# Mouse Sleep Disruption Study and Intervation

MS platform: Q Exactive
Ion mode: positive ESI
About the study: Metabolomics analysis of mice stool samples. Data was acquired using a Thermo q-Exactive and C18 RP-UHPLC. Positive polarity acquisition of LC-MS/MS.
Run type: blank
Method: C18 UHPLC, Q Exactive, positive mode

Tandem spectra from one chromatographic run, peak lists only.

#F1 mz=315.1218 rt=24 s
86.0967(152)
105.0338(150)
116.0710(30)
149.0602(999)
150.0635(99)
173.1293(20)
199.1810(95)
227.1759(36)

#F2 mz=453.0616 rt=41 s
220.0286(65)
238.0389(208)
246.0088(56)
256.0497(105)
264.0184(981)
265.0219(129)
282.0287(999)
283.0323(137)
300.0388(45)
453.0616(623)

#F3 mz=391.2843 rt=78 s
86.0966(278)
95.0857(37)
140.0708(89)
149.0236(999)
150.0270(83)
167.0342(121)
199.1808(134)
217.1012(97)
227.1759(48)
329.1527(52)

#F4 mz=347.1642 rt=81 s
140.0708(82)
217.1012(60)
221.0966(38)
225.0915(70)
249.0913(93)
253.0862(117)
267.1017(259)
277.0859(41)
295.0964(999)
313.1069(143)

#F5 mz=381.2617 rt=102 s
151.0755(105)
163.0755(116)
257.1901(59)
275.2003(138)
292.2268(232)
346.2744(450)
347.2778(122)
363.3011(999)
364.3049(269)
381.2615(305)

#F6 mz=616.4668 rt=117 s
99.0807(69)
115.0755(145)
117.0911(999)
162.0552(319)
175.1332(448)
190.0502(161)
208.0606(513)
233.1749(174)
355.2645(141)
447.3489(104)

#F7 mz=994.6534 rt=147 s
251.0469(171)
307.1093(318)
363.1725(636)
364.1747(112)
419.2353(302)
475.2982(287)
519.2617(999)
520.2651(377)
520.3552(572)
521.3584(183)

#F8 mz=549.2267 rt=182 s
170.9139(162)
188.9247(349)
208.9300(210)
214.9404(164)
226.9408(999)
244.9507(186)
419.1665(228)
455.1640(161)
457.1802(363)
475.1894(338)

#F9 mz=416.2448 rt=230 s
89.0599(999)
90.0630(52)
101.0599(32)
111.0443(32)
133.0861(624)
134.0898(39)
177.1130(230)
205.1071(35)
371.2292(219)
399.2233(32)

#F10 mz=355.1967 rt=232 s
89.0599(999)
90.9768(250)
133.0859(554)
161.0971(45)
177.1127(83)
220.9347(182)
249.1849(151)
283.1727(56)
288.9218(38)
308.9001(64)

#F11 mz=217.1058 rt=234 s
128.9509(148)
131.0013(165)
149.0122(417)
155.0708(189)
157.0260(180)
173.0818(159)
176.9721(475)
177.0072(324)
194.9829(157)
217.1054(999)

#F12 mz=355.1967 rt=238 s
89.0599(999)
90.9768(339)
133.0859(622)
134.0898(49)
161.0965(74)
177.1118(136)
220.9351(235)
249.1846(195)
308.8995(68)
327.2030(51)
